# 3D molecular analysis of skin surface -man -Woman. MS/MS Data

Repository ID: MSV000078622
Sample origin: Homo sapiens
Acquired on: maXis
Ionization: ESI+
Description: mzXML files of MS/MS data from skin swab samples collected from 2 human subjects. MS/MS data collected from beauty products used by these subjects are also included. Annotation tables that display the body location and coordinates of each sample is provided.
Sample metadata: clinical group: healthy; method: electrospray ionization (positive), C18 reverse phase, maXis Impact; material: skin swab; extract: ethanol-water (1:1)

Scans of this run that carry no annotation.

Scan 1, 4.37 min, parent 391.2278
strong (>30%): 245.132 373.222 389.212
medium (5-30%): 111.077 129.095 164.908 223.123 225.085 262.108 262.133 287.132 296.118 354.168 355.218 356.226 371.240 375.220 389.149

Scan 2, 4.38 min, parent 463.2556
strong (>30%): 463.251
medium (5-30%): 191.084 225.074 233.074 235.121 240.190 251.159 259.084 267.164 368.152 375.212 389.243 414.225 444.329 445.233 445.336 461.209 461.251

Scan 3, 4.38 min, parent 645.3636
strong (>30%): 155.103 322.134 335.219 346.194 361.703 389.133 417.025 440.519 472.874 474.256 479.415 501.194 543.058 584.242 599.524 627.330 636.215 642.375

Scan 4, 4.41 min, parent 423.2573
strong (>30%): 120.082 125.102 221.120 234.124 236.035 281.131 331.209 349.111 369.242 382.113 395.147 403.332 407.206 409.273 420.238 421.234 421.244 423.253

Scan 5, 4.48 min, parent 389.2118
strong (>30%): 389.212
medium (5-30%): 131.053 198.066 215.106 218.200 319.194 338.223 352.399 382.382
weak (<5%): 121.022 134.034 149.026 175.077 205.142 231.110 275.198 312.779 387.243

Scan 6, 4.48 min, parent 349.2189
strong (>30%): 131.067 201.150 257.178 333.204 347.173
medium (5-30%): 90.013 92.950 113.066 119.070 130.091 149.081 180.044 191.086 202.148 245.198 247.115 291.159 332.210

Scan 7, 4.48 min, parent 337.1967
strong (>30%): 183.107 218.059 277.149 313.093 314.757 337.200
medium (5-30%): 149.065 196.104 215.112 235.012 236.081 250.078 278.224 297.345 311.064 314.097 335.155 335.218

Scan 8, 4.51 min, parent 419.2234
strong (>30%): 227.124 401.218
medium (5-30%): 97.100 107.049 125.093 151.047 225.065 231.121 286.129 290.086 293.169 305.145 319.090 349.096 375.207 383.202 417.224 417.260

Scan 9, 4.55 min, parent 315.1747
strong (>30%): 315.177
medium (5-30%): 97.063 105.032 108.075 137.991 145.046 149.057 150.068 182.058 193.050 193.775 209.120 210.022 226.043 227.068 295.139 312.666 313.103

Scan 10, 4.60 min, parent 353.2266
strong (>30%): 353.229
medium (5-30%): 101.060 119.087 125.097 147.118 172.074 178.951 184.170 191.114 217.157 227.124 236.139 317.177 323.088 330.192 336.293 351.171 351.215

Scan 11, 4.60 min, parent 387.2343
strong (>30%): 124.051 125.055 130.991 151.035 155.105 163.116 189.110 190.116 202.063 205.136 239.032 299.876 316.068 341.110 369.221 370.223 371.207 387.237

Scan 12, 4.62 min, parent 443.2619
strong (>30%): 171.014 198.189 217.058 241.107 253.770 261.112 275.148 303.219 338.084 341.224 356.111 369.137 375.112 426.253 427.240 427.277 429.254 441.252

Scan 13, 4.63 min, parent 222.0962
strong (>30%): 125.066 143.147 217.081 220.162

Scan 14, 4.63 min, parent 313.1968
strong (>30%): 149.059 159.115 161.054 171.102 189.124 268.151 275.194 277.217 279.191 295.132 310.099 313.198
medium (5-30%): 140.070 227.073 253.191 271.155 294.213 311.222

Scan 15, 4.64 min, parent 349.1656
strong (>30%): 121.118 124.988 163.081 186.134 187.131 189.130 211.100 223.138 246.143 257.178 268.239 287.165 288.192 294.292 319.091 333.202 347.080 347.183

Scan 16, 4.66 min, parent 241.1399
strong (>30%): 105.030 113.060 133.104 144.063 157.097 163.075 164.084 222.154 224.024 241.139
medium (5-30%): 106.036 127.109 135.036 147.118 158.971 211.988 225.107 239.167

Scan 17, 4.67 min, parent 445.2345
strong (>30%): 445.236
medium (5-30%): 103.962 121.103 144.075 151.069 193.053 196.126 203.154 233.072 251.165 265.104 340.129 389.758 409.089 429.238 442.191 443.129 443.250

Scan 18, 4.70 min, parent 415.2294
strong (>30%): 413.256 415.231
medium (5-30%): 115.039 149.983 187.109 189.113 206.055 221.105 227.125 262.107 279.139 303.836 323.954 327.828 348.393 361.192 394.689 397.228

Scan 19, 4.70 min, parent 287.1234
strong (>30%): 163.007 165.064 165.097 216.094 225.074 249.146 251.208 258.110 269.195 282.118 285.275 287.126
medium (5-30%): 170.148 223.206 224.233 228.052 240.239 260.180

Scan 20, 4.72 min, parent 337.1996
strong (>30%): 113.064 135.114 209.129 236.090 239.142 297.105 298.073 306.283 335.173 335.220 337.201
medium (5-30%): 155.081 223.099 233.157 278.134 299.318 306.088 335.139

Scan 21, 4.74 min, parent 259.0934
strong (>30%): 90.043 103.075 103.978 123.077 131.109 147.120 150.871 160.947 171.089 227.067 239.127 249.099 257.142 257.255 259.091

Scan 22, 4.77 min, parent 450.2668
strong (>30%): 107.088 125.096 169.067 193.117 231.062 245.136 248.102 306.186 333.164 333.191 334.231 361.174 415.234 416.270 419.237 433.236 447.291 447.670

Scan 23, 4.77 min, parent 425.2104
strong (>30%): 423.249 425.213
medium (5-30%): 123.051 140.014 164.081 185.794 190.111 191.103 205.034 221.162 261.138 283.152 304.097 343.098 349.699 379.248 422.226 423.188

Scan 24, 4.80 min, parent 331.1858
strong (>30%): 117.076 119.090 123.045 149.061 161.127 167.075 177.092 178.084 181.125 188.080 195.097 197.154 239.245 265.058 277.723 329.203
medium (5-30%): 141.059 207.102

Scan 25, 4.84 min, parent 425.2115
strong (>30%): 425.209
medium (5-30%): 111.075 124.986 131.071 153.089 177.100 179.809 234.813 252.131 269.140 346.257 354.097 356.194 356.660 381.165 382.254 410.212 423.238

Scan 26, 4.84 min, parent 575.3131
strong (>30%): 115.109 128.953 168.103 172.048 190.120 203.966 210.120 233.163 261.112 261.144 265.164 355.090 386.217 388.140 403.268 543.810 555.649 575.320

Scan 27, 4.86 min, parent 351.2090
strong (>30%): 129.014 150.083 179.100 200.107 201.071 202.148 221.031 235.974 241.144 243.201 289.213 291.145 305.218 310.127 332.181 335.170 349.195 349.263

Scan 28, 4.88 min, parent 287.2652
strong (>30%): 226.215 287.268
medium (5-30%): 108.896 123.111 135.116 170.052 201.179 209.190 217.052 223.271 227.218 235.864 243.232 262.239 267.789 270.231

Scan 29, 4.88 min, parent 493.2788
strong (>30%): 125.093 209.112 213.065 221.043 233.111 273.154 283.152 297.122 355.165 379.655 395.714 415.230 435.254 439.275 459.215 476.308 491.262 493.284

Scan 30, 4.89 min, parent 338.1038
strong (>30%): 96.867 151.089 159.042 161.096 171.102 181.082 231.077 243.092 247.118 265.151 277.079 280.109 303.312 315.103 322.670 323.210 336.107 336.227
